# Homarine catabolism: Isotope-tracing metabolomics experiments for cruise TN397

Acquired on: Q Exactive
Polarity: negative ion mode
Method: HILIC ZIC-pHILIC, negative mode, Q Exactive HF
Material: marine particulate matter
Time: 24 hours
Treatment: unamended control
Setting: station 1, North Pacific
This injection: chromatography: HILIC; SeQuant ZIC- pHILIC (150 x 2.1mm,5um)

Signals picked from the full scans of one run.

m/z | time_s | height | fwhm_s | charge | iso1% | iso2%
239.140 | 465 | 5.0e4 | 6 | - | - | -
174.954 | 465 | 5.0e4 | 18 | - | - | -
61.036 | 466 | 1.1e5 | 39 | - | - | -
61.115 | 467 | 2.5e5 | 18 | - | - | -
142.040 | 468 | 5.7e4 | 13 | - | - | -
82.960 | 469 | 6.5e4 | 37 | - | - | -
138.066 | 470 | 3.4e5 | 4 | - | - | -
108.056 | 470 | 2.4e5 | 35 | - | - | -
134.071 | 470 | 1.9e5 | 9 | - | - | -
94.029 | 470 | 1.6e5 | 5 | - | - | -
179.057 | 470 | 1.3e5 | 4 | - | - | -
119.024 | 470 | 1.3e5 | 24 | - | - | -
151.062 | 470 | 1.1e5 | 6 | - | - | -
94.004 | 470 | 1.0e5 | 11 | - | - | -
204.089 | 470 | 8.6e4 | 5 | - | - | -
79.029 | 470 | 8.1e4 | 5 | - | - | -
201.078 | 470 | 7.8e4 | 13 | - | - | -
100.003 | 470 | 7.2e4 | 6 | - | - | -
150.030 | 470 | 6.9e4 | 57 | - | - | -
188.057 | 470 | 6.8e4 | 14 | - | - | -
112.039 | 470 | 6.4e4 | 15 | - | - | -
156.056 | 470 | 6.2e4 | 9 | - | - | -
85.040 | 470 | 5.9e4 | 9 | - | - | -
95.060 | 470 | 5.8e4 | 8 | - | - | -
117.091 | 470 | 5.8e4 | 69 | - | - | -
203.093 | 470 | 4.8e4 | 6 | - | - | -
332.860 | 470 | 4.8e4 | 7 | - | - | -
239.106 | 470 | 4.4e4 | 10 | - | - | -
417.229 | 471 | 5.4e4 | 6 | - | - | -
202.073 | 473 | 9.7e4 | 11 | - | - | -
101.035 | 473 | 7.9e4 | 38 | - | - | -
116.034 | 473 | 5.3e4 | 10 | - | - | -
208.110 | 474 | 1.3e5 | 19 | - | - | -
61.027 | 474 | 1.2e5 | 47 | - | - | -
248.766 | 474 | 4.9e4 | 8 | - | - | -
126.030 | 476 | 4.1e4 | 5 | - | - | -
110.024 | 477 | 6.4e4 | 8 | - | - | -
96.984 | 480 | 1.2e5 | 68 | - | - | -
356.876 | 481 | 7.8e4 | 19 | - | - | -
212.236 | 481 | 5.5e4 | 8 | - | - | -
178.071 | 482 | 3.7e5 | 13 | - | - | -
116.071 | 482 | 2.7e5 | 12 | - | - | -
195.997 | 482 | 1.4e5 | 11 | - | - | -
129.055 | 482 | 8.3e4 | 23 | - | - | -
164.046 | 482 | 5.8e4 | 8 | - | - | -
222.764 | 483 | 6.3e4 | 19 | - | - | -
178.843 | 484 | 3.0e5 | 46 | - | - | -
74.993 | 484 | 2.1e5 | 68 | - | - | -
277.922 | 484 | 1.2e5 | 9 | - | - | -
197.995 | 484 | 1.2e5 | 9 | - | - | -
127.050 | 484 | 8.4e4 | 22 | - | - | -
275.924 | 484 | 8.1e4 | 8 | - | - | -
211.912 | 484 | 8.0e4 | 10 | - | - | -
120.019 | 484 | 7.6e4 | 6 | - | - | -
139.016 | 484 | 7.2e4 | 24 | - | - | -
80.728 | 484 | 6.2e4 | 12 | - | - | -
80.011 | 484 | 5.7e4 | 17 | - | - | -
160.842 | 485 | 2.0e5 | 29 | - | - | -
80.953 | 485 | 1.6e5 | 16 | - | - | -
80.902 | 485 | 1.0e5 | 33 | - | - | -
171.138 | 485 | 7.9e4 | 16 | - | - | -
199.170 | 485 | 6.3e4 | 14 | - | - | -
180.841 | 486 | 3.2e5 | 44 | - | - | -
90.009 | 486 | 2.8e5 | 16 | - | - | -
96.008 | 486 | 1.2e5 | 18 | - | - | -
190.073 | 486 | 8.9e4 | 7 | - | - | -
162.840 | 486 | 8.4e4 | 39 | - | - | -
160.051 | 486 | 8.2e4 | 6 | - | - | -
135.030 | 487 | 7.9e4 | 9 | - | - | -
74.024 | 488 | 2.1e5 | 91 | - | - | -
76.003 | 488 | 1.2e5 | 20 | - | - | -
73.016 | 488 | 1.1e5 | 11 | - | - | -
290.007 | 488 | 9.1e4 | 40 | - | - | -
94.040 | 488 | 8.4e4 | 8 | - | - | -
78.905 | 488 | 8.2e4 | 36 | - | - | -
84.019 | 488 | 7.9e4 | 11 | - | - | -
146.035 | 488 | 6.9e4 | 7 | - | - | -
110.024 | 488 | 6.2e4 | 7 | - | - | -
78.881 | 489 | 1.9e5 | 18 | - | - | -
78.954 | 489 | 1.3e5 | 21 | - | - | -
88.003 | 489 | 8.4e4 | 25 | - | - | -
78.955 | 489 | 8.3e4 | 18 | - | - | -
100.003 | 489 | 5.0e4 | 5 | - | - | -
94.004 | 491 | 1.1e5 | 6 | - | - | -
72.992 | 491 | 9.3e4 | 49 | - | - | -
152.046 | 491 | 8.0e4 | 15 | - | - | -
177.869 | 491 | 7.2e4 | 22 | - | - | -
167.057 | 491 | 1.8e5 | 298 | - | - | -
260.741 | 491 | 6.6e4 | 6 | - | - | -
140.046 | 491 | 6.5e4 | 6 | - | - | -
123.965 | 491 | 5.7e4 | 23 | - | - | -
94.913 | 493 | 1.3e5 | 18 | - | - | -
161.046 | 493 | 1.0e5 | 25 | - | - | -
148.062 | 493 | 8.8e4 | 13 | - | - | -
184.062 | 493 | 8.0e4 | 8 | - | - | -
98.035 | 493 | 7.7e4 | 14 | - | - | -
138.030 | 493 | 7.4e4 | 16 | - | - | -
200.094 | 493 | 6.8e4 | 11 | - | - | -
188.093 | 493 | 5.0e4 | 10 | - | - | -
255.882 | 494 | 1.2e5 | 45 | - | - | -
